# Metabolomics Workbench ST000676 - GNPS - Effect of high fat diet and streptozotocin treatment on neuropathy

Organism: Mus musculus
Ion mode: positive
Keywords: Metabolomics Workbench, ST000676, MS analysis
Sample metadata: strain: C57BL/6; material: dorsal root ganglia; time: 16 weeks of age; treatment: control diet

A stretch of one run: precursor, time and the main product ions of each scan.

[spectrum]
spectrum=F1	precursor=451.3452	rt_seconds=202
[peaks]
{59.063, 25}, {60.066, 6}, {60.083, 2}
{88.113, 3}, {315.225, 2}, {342.300, 2}
{349.240, 7}, {350.247, 17}, {389.261, 3}
{391.253, 4}, {392.282, 4}, {416.334, 7}
{433.393, 5}, {451.349, 100}

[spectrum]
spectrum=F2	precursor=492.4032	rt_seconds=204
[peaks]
{60.083, 3}, {102.128, 100}, {149.027, 4}
{251.046, 5}, {307.117, 4}, {363.159, 9}
{391.291, 5}, {419.238, 8}, {432.248, 8}
{475.294, 5}, {475.313, 5}, {492.401, 89}

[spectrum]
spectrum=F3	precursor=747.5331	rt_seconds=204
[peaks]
{177.108, 2}, {184.069, 4}, {356.378, 4}
{356.391, 11}, {357.143, 2}, {357.355, 2}
{357.391, 7}, {413.269, 5}, {478.403, 2}
{649.513, 4}, {687.190, 3}, {739.005, 5}
{739.037, 5}, {747.537, 100}

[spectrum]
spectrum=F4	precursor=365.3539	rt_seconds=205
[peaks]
{59.070, 1}, {140.144, 3}, {149.023, 2}
{157.102, 1}, {241.074, 2}, {306.279, 2}
{306.316, 5}, {308.328, 23}, {320.288, 1}
{320.315, 4}, {324.213, 2}, {334.308, 11}
{347.285, 1}, {365.352, 100}

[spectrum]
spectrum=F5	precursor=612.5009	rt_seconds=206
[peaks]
{133.088, 7}, {270.320, 25}, {284.301, 5}
{301.154, 8}, {328.085, 3}, {329.014, 3}
{334.301, 3}, {371.239, 10}, {487.056, 7}
{499.070, 7}, {555.385, 5}, {577.185, 5}
{595.473, 26}, {612.497, 100}

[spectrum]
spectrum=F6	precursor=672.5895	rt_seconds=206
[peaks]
{270.317, 7}, {282.317, 100}, {393.295, 6}
{467.367, 6}, {530.480, 3}, {637.462, 4}
{637.479, 5}, {672.587, 31}

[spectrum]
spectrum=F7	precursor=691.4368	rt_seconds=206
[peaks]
{301.141, 31}, {413.265, 100}

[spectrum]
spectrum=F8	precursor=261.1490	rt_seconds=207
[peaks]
{98.973, 100}, {98.979, 32}, {99.981, 64}
{141.006, 46}, {158.993, 65}, {159.023, 32}
{159.037, 32}, {159.995, 49}, {201.022, 18}
{201.066, 36}

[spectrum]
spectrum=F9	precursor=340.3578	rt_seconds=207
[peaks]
{282.313, 35}, {322.306, 4}, {322.355, 1}
{323.267, 3}, {323.288, 3}, {340.355, 100}

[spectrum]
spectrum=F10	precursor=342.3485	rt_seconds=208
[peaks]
{59.063, 16}, {282.316, 4}, {284.294, 20}
{301.139, 100}, {324.330, 10}, {324.365, 6}

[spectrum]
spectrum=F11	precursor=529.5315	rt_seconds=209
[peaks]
{256.262, 100}, {529.528, 79}

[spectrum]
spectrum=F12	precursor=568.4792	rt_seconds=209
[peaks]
{177.112, 4}, {177.143, 3}, {270.310, 4}
{284.293, 88}, {285.171, 9}, {285.295, 72}
{298.313, 3}, {299.315, 11}, {313.302, 4}
{327.206, 9}, {508.231, 5}, {515.459, 4}
{551.460, 35}, {568.479, 100}

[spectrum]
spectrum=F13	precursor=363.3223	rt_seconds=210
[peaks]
{149.022, 13}, {209.150, 3}, {247.139, 3}
{251.048, 9}, {251.199, 26}, {278.226, 3}
{280.204, 2}, {296.237, 4}, {306.316, 3}
{318.276, 3}, {328.292, 11}, {346.256, 4}
{346.302, 3}, {363.320, 100}

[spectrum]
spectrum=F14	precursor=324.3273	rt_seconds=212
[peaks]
{83.077, 3}, {100.079, 2}, {123.085, 1}
{149.022, 15}, {181.061, 3}, {205.091, 11}
{237.139, 3}, {279.090, 6}, {279.158, 12}
{279.189, 2}, {282.152, 2}, {306.272, 6}
{307.234, 2}, {324.326, 100}

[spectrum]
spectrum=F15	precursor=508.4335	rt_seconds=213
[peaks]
{85.030, 1}, {88.117, 1}, {118.083, 1}
{118.118, 2}, {267.046, 1}, {270.312, 3}
{367.288, 3}, {381.291, 1}, {508.434, 100}

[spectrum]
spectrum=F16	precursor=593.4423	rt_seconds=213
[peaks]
{89.061, 4}, {133.087, 4}, {177.111, 3}
{221.137, 2}, {296.331, 11}, {298.312, 3}
{385.372, 2}, {450.274, 1}, {458.786, 2}
{503.302, 2}, {576.404, 2}, {584.930, 25}
{585.433, 1}, {593.442, 100}

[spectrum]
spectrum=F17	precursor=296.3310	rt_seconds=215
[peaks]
{149.023, 87}, {205.086, 15}, {279.159, 17}
{296.331, 100}

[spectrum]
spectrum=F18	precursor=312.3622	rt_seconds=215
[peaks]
{57.072, 1}, {149.023, 1}, {226.251, 3}
{267.271, 3}, {270.275, 2}, {277.222, 1}
{294.324, 1}, {312.362, 100}

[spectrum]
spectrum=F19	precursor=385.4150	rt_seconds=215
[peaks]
{88.113, 100}, {298.307, 19}, {367.316, 3}
{368.347, 4}, {385.413, 74}

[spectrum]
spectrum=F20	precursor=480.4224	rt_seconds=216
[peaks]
{88.113, 21}, {89.058, 5}, {89.113, 10}
{90.119, 5}, {133.080, 5}, {133.099, 3}
{167.992, 14}, {239.151, 7}, {339.285, 7}
{439.322, 3}, {462.254, 8}, {463.380, 21}
{463.401, 72}, {480.418, 100}

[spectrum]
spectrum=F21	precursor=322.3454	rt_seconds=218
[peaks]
{67.055, 1}, {69.077, 1}, {83.084, 1}
{104.990, 2}, {112.074, 1}, {197.108, 2}
{239.151, 2}, {262.974, 2}, {285.998, 1}
{287.169, 4}, {287.185, 2}, {305.170, 2}
{305.255, 1}, {322.345, 100}

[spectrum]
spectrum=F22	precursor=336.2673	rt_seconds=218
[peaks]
{138.074, 13}, {319.282, 21}, {319.305, 5}
{336.264, 100}

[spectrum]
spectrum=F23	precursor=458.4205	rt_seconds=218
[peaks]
{88.113, 28}, {289.099, 8}, {290.093, 14}
{296.322, 6}, {324.229, 28}, {345.167, 29}
{346.167, 25}, {349.297, 6}, {398.287, 6}
{401.229, 10}, {402.226, 100}, {441.316, 31}
{441.387, 9}, {458.426, 39}

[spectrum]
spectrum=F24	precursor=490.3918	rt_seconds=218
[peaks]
{100.114, 14}, {263.045, 7}, {305.094, 6}
{361.153, 13}, {363.176, 4}, {417.205, 16}
{417.224, 32}, {473.280, 100}, {490.385, 42}

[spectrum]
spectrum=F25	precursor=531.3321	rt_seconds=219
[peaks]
{58.068, 3}, {59.064, 11}, {59.074, 1}
{74.102, 2}, {140.142, 2}, {411.158, 5}
{427.309, 5}, {471.193, 11}, {474.414, 1}
{474.925, 13}, {475.409, 3}, {490.254, 6}
{513.356, 6}, {531.338, 100}

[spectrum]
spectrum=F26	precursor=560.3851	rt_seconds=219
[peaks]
{88.113, 8}, {170.125, 1}, {170.139, 2}
{262.983, 2}, {282.248, 2}, {282.281, 2}
{282.316, 29}, {502.436, 3}, {507.419, 1}
{525.413, 4}, {525.901, 1}, {560.386, 100}

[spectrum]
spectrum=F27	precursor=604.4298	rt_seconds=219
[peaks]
{104.105, 3}, {184.072, 8}, {298.357, 3}
{306.270, 5}, {307.298, 3}, {320.287, 3}
{321.286, 2}, {326.378, 14}, {441.327, 4}
{568.240, 2}, {569.452, 2}, {586.450, 2}
{587.374, 2}, {604.435, 100}

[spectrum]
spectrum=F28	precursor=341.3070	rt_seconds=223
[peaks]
{99.007, 13}, {102.093, 9}, {102.126, 13}
{152.069, 55}, {155.115, 8}, {155.126, 21}
{214.951, 38}, {229.036, 19}, {247.052, 20}
{296.291, 15}, {296.317, 22}, {301.152, 45}
{323.233, 100}, {324.294, 46}

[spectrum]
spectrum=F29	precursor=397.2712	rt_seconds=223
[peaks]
{59.062, 42}, {88.112, 39}, {119.029, 20}
{155.030, 64}, {173.040, 100}, {198.184, 72}
{257.191, 29}, {285.165, 82}, {310.976, 26}
{323.223, 50}, {337.235, 54}, {361.331, 28}
{379.364, 21}, {379.387, 33}

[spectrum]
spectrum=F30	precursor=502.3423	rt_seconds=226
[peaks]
{88.112, 3}, {289.097, 5}, {292.200, 4}
{313.287, 10}, {345.158, 14}, {397.933, 5}
{401.224, 62}, {401.249, 6}, {457.284, 74}
{467.372, 30}, {485.350, 23}, {500.775, 3}
{502.350, 100}

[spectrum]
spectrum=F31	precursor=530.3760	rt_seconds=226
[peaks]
{58.073, 5}, {74.098, 12}, {140.141, 8}
{257.265, 3}, {413.321, 4}, {417.296, 1}
{473.916, 15}, {474.428, 6}, {474.437, 3}
{495.382, 3}, {513.425, 13}, {530.375, 100}

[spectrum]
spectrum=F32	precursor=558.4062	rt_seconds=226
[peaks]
{60.084, 1}, {88.117, 1}, {102.128, 20}
{401.226, 5}, {457.291, 8}, {558.409, 100}

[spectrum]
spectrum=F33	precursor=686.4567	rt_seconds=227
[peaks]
{149.024, 32}, {167.034, 5}, {205.085, 8}
{279.159, 30}, {296.336, 24}, {391.285, 100}
{408.306, 5}, {686.448, 12}

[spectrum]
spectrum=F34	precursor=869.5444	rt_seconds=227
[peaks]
{413.269, 16}, {479.268, 100}

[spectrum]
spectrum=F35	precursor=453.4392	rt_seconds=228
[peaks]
{59.063, 30}, {133.088, 1}, {393.197, 4}
{411.171, 6}, {436.375, 7}, {453.443, 100}

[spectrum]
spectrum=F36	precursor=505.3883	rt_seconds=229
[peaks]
{71.089, 3}, {89.060, 5}, {133.087, 4}
{155.105, 2}, {177.104, 3}, {265.158, 2}
{353.225, 6}, {362.214, 4}, {370.739, 3}
{392.282, 3}, {487.436, 2}, {488.384, 3}
{496.873, 41}, {505.391, 100}

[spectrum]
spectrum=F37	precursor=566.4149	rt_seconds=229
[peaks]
{184.073, 74}, {311.289, 100}, {451.405, 14}
{531.476, 8}, {549.436, 34}, {549.477, 23}

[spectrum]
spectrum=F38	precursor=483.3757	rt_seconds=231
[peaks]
{71.087, 4}, {88.115, 3}, {89.060, 13}
{89.117, 3}, {133.087, 7}, {177.111, 7}
{221.133, 7}, {340.216, 8}, {348.718, 3}
{459.280, 3}, {465.425, 7}, {474.857, 60}
{475.376, 5}, {483.376, 100}

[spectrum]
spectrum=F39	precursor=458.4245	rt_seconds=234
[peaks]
{88.113, 42}, {289.096, 8}, {291.239, 7}
{315.180, 14}, {345.163, 16}, {346.161, 20}
{398.294, 16}, {401.223, 15}, {402.226, 100}
{409.322, 7}, {423.315, 12}, {423.380, 7}
{441.318, 42}, {441.384, 12}

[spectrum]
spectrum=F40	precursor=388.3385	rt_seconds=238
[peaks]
{71.086, 4}, {101.060, 8}, {111.044, 14}
{116.055, 5}, {129.054, 50}, {147.065, 17}
{166.033, 7}, {241.180, 18}, {259.188, 24}
{284.345, 4}, {371.232, 6}, {371.314, 100}

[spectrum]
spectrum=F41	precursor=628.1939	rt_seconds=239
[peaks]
{207.032, 14}, {223.062, 20}, {267.005, 12}
{281.048, 11}, {284.335, 47}, {285.340, 11}
{297.077, 11}, {341.023, 11}, {355.068, 100}
{371.099, 100}, {445.117, 16}, {453.363, 11}
{593.164, 27}, {628.198, 69}

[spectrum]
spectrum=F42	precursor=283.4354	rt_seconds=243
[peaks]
{55.057, 29}, {69.071, 10}, {84.085, 54}
{102.973, 52}, {114.962, 100}, {117.104, 26}
{127.085, 27}, {134.102, 27}, {151.030, 58}
{152.028, 10}, {153.035, 86}, {171.019, 51}
{199.166, 11}, {265.241, 26}

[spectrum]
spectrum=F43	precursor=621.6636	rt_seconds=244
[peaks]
{284.331, 100}, {338.342, 26}, {621.664, 24}

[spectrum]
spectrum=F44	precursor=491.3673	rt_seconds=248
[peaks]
{88.113, 28}, {100.113, 3}, {101.070, 1}
{101.108, 9}, {284.331, 4}, {362.197, 2}
{418.249, 2}, {474.313, 9}, {491.373, 100}

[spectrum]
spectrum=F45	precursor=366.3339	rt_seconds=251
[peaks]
{88.113, 100}, {110.060, 3}, {348.326, 12}
{366.336, 37}

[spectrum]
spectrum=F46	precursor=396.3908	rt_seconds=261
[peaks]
{59.063, 28}, {254.280, 16}, {270.278, 3}
{284.334, 5}, {295.186, 3}, {295.195, 10}
{326.344, 8}, {338.343, 100}, {340.312, 3}
{378.384, 6}, {378.415, 4}, {379.266, 7}
{379.336, 22}, {396.390, 95}

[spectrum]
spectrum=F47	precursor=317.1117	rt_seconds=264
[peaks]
{98.978, 1}, {102.125, 1}, {128.954, 2}
{197.089, 4}, {256.962, 12}, {257.268, 2}
{281.246, 1}, {282.205, 3}, {282.254, 2}
{299.195, 2}, {300.187, 2}, {317.116, 100}

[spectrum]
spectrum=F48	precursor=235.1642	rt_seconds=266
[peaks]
{57.074, 23}, {95.051, 9}, {179.107, 100}

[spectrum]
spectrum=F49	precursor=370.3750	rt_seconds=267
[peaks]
{59.063, 27}, {227.133, 6}, {254.284, 10}
{282.315, 20}, {310.304, 7}, {312.327, 29}
{314.328, 5}, {328.323, 11}, {334.344, 6}
{335.262, 4}, {352.370, 100}, {353.268, 4}
{353.335, 31}, {353.361, 5}

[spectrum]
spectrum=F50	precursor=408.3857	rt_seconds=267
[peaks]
{113.133, 3}, {149.022, 100}, {167.034, 15}
{261.150, 4}, {279.158, 11}, {366.337, 3}
{391.283, 73}, {408.389, 9}

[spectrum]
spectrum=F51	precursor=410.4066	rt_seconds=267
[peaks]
{59.064, 1}, {72.081, 1}, {112.112, 1}
{132.139, 1}, {149.024, 2}, {150.028, 2}
{151.027, 1}, {322.312, 8}, {336.327, 4}
{339.339, 1}, {352.358, 23}, {393.294, 3}
{393.380, 10}, {410.409, 100}

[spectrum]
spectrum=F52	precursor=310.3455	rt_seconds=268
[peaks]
{60.050, 1}, {101.060, 1}, {101.067, 1}
{124.037, 1}, {149.021, 5}, {160.088, 2}
{205.099, 1}, {208.142, 1}, {250.171, 2}
{254.279, 4}, {282.318, 2}, {293.169, 10}
{293.205, 9}, {310.346, 100}

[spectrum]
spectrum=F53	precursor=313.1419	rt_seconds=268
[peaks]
{91.055, 80}, {149.023, 100}, {205.083, 29}
{239.072, 11}, {270.296, 4}, {295.294, 5}
{313.144, 67}

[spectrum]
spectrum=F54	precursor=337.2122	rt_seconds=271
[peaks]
{59.063, 100}, {254.140, 5}, {321.324, 5}
{337.210, 56}

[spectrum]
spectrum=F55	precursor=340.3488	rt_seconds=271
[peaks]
{254.284, 100}, {270.318, 3}, {280.300, 9}
{284.293, 4}, {298.309, 51}, {305.309, 4}
{323.325, 5}

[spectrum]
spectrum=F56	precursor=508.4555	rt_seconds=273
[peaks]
{133.087, 7}, {177.105, 5}, {239.148, 8}
{270.316, 7}, {448.306, 3}, {491.315, 3}
{491.432, 100}, {508.454, 95}

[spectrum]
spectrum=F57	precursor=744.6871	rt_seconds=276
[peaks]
{270.314, 90}, {271.318, 100}, {272.323, 28}
{354.407, 14}

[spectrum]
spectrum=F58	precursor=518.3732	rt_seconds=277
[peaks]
{249.068, 5}, {305.129, 11}, {361.193, 47}
{417.253, 40}, {473.315, 88}, {518.377, 100}

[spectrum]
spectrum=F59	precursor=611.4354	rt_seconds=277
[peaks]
{138.092, 6}, {139.124, 100}, {284.341, 5}
{285.348, 5}, {473.325, 3}, {506.387, 4}
{593.411, 31}

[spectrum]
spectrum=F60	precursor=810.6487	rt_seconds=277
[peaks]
{338.376, 75}, {353.244, 5}, {354.246, 8}
{361.192, 12}, {371.246, 5}, {372.261, 14}
{373.263, 6}, {389.267, 6}, {390.265, 5}
{390.287, 4}, {391.282, 4}, {417.258, 31}
{473.314, 100}, {775.560, 7}

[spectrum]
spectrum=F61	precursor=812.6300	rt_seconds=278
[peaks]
{254.290, 6}, {338.379, 4}, {339.379, 5}
{340.320, 32}, {340.394, 100}, {473.323, 6}
{474.322, 11}, {474.348, 4}, {475.324, 3}
{627.538, 5}

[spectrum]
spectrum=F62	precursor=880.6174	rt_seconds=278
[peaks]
{361.191, 3}, {417.258, 10}, {473.318, 100}
{490.346, 22}, {695.504, 83}, {880.626, 10}

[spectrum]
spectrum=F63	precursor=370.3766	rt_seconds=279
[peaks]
{59.063, 72}, {282.313, 4}, {310.307, 2}
{312.326, 40}, {352.362, 11}, {352.400, 3}
{353.343, 4}, {370.380, 100}

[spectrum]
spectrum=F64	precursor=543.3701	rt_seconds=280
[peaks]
{59.063, 1}, {71.062, 21}, {508.347, 5}
{543.374, 100}

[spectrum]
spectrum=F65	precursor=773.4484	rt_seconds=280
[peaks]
{301.142, 5}, {495.297, 100}, {773.449, 41}

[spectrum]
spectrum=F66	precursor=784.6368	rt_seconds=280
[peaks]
{361.192, 17}, {417.255, 34}, {473.315, 100}
{784.632, 72}

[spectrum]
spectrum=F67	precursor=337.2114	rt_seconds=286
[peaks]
{59.063, 100}, {71.084, 3}, {81.070, 5}
{95.086, 4}, {109.100, 3}, {267.269, 5}
{279.091, 5}, {319.333, 4}, {337.213, 64}

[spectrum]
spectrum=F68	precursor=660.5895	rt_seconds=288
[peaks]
{184.073, 17}, {270.315, 100}, {660.587, 23}

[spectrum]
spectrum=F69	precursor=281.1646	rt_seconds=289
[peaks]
{121.029, 4}, {122.034, 4}, {123.034, 3}
{149.024, 55}, {150.027, 72}, {151.029, 100}
{206.089, 6}, {207.092, 17}, {281.167, 20}

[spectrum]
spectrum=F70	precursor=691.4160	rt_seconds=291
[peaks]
{184.073, 34}, {301.141, 29}, {413.266, 100}
{691.417, 42}

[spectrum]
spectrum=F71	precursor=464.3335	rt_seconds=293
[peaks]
{59.063, 11}, {74.098, 56}, {88.110, 8}
{131.072, 5}, {149.025, 6}, {256.283, 5}
{282.327, 5}, {297.301, 4}, {423.388, 16}
{423.399, 6}, {446.383, 10}, {447.401, 100}

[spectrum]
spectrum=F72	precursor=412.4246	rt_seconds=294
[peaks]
{59.062, 38}, {282.311, 13}, {284.295, 34}
{324.328, 26}, {338.372, 92}, {354.374, 100}
{394.372, 10}, {394.397, 23}, {394.434, 16}
{394.462, 8}, {395.259, 10}, {395.365, 10}
{395.389, 55}, {395.415, 8}

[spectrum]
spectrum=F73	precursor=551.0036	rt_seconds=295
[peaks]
{58.067, 2}, {140.144, 10}, {488.874, 1}
{491.150, 1}, {494.939, 10}, {494.969, 2}
{549.240, 2}, {551.001, 100}

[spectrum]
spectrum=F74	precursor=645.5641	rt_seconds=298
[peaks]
{88.114, 7}, {296.329, 4}, {366.390, 4}
{366.413, 5}, {367.247, 3}, {367.378, 6}
{388.297, 4}, {400.295, 3}, {413.270, 4}
{585.288, 17}, {585.311, 38}, {628.418, 54}
{628.472, 11}, {645.565, 100}

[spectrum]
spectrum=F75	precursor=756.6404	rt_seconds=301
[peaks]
{270.315, 100}, {366.372, 11}, {366.409, 42}
{391.281, 9}, {571.372, 5}, {615.481, 3}
{615.510, 5}, {697.468, 4}, {756.640, 91}

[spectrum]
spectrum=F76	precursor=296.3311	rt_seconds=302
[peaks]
{121.028, 4}, {149.023, 100}, {205.085, 19}
{279.160, 19}, {296.331, 32}

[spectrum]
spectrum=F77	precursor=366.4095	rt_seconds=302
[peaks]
{88.113, 100}, {279.094, 4}, {284.328, 7}
{366.408, 28}

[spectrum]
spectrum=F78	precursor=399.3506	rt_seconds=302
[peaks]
{59.063, 19}, {175.010, 32}, {177.165, 11}
{196.925, 11}, {256.963, 26}, {283.318, 13}
{299.162, 44}, {317.108, 14}, {338.962, 20}
{354.384, 25}, {357.138, 15}, {381.318, 21}
{382.376, 100}, {399.355, 47}

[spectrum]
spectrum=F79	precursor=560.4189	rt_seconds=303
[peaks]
{74.096, 2}, {88.109, 2}, {88.115, 8}
{231.976, 4}, {514.468, 9}, {525.409, 9}
{560.417, 100}

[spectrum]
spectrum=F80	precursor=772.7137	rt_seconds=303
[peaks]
{270.306, 3}, {270.322, 4}, {382.440, 100}
{589.474, 5}, {772.715, 17}

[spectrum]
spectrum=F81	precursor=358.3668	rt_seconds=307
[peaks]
{254.285, 11}, {256.299, 20}, {256.962, 3}
{272.293, 19}, {338.376, 4}, {340.372, 100}
{341.092, 11}, {341.362, 5}

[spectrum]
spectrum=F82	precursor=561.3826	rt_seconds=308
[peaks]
{59.066, 6}, {356.383, 8}, {503.432, 19}
{561.385, 100}

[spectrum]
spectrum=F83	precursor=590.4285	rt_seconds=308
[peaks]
{88.113, 9}, {121.067, 1}, {133.087, 1}
{312.350, 7}, {312.361, 3}, {367.329, 4}
{573.391, 13}, {573.413, 11}, {590.437, 100}

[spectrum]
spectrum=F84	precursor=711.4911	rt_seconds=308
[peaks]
{59.059, 1}, {59.068, 1}, {173.124, 2}
{321.336, 5}, {356.394, 4}, {653.386, 8}
{711.494, 100}

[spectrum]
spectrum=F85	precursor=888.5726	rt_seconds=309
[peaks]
{385.274, 68}, {387.291, 8}, {388.078, 4}
{389.306, 100}, {611.494, 6}, {699.525, 3}
{699.537, 4}, {853.538, 17}, {871.542, 44}
{888.582, 63}

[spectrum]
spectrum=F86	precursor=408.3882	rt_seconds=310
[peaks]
{113.133, 4}, {149.022, 100}, {167.034, 14}
{261.145, 4}, {279.159, 9}, {391.286, 66}
{408.384, 29}

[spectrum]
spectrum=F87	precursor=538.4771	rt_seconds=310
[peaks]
{83.089, 1}, {85.026, 2}, {88.112, 3}
{167.994, 5}, {223.065, 1}, {480.261, 6}
{480.457, 2}, {503.426, 7}, {521.147, 2}
{521.481, 3}, {538.485, 100}

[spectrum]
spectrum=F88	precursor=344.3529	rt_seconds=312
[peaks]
{98.985, 7}, {133.095, 3}, {153.072, 3}
{174.990, 6}, {215.028, 7}, {251.042, 5}
{282.312, 13}, {295.232, 4}, {303.152, 5}
{327.010, 14}, {327.078, 100}, {327.212, 5}
{344.352, 56}

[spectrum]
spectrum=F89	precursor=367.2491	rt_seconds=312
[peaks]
{88.113, 100}, {89.079, 4}, {89.115, 33}
{285.300, 13}, {322.309, 10}

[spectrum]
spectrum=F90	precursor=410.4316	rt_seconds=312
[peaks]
{59.062, 8}, {62.064, 8}, {84.082, 8}
{132.138, 15}, {149.022, 18}, {150.022, 6}
{150.031, 9}, {151.033, 6}, {169.037, 9}
{322.311, 100}, {339.332, 19}, {392.425, 95}
{393.292, 22}, {393.382, 75}

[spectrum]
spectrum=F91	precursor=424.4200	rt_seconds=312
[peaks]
{59.064, 17}, {239.145, 31}, {254.279, 20}
{267.257, 15}, {282.316, 67}, {298.308, 8}
{312.319, 28}, {364.367, 18}, {366.371, 100}
{382.366, 64}, {406.423, 19}, {406.446, 19}
{407.381, 31}, {407.401, 31}
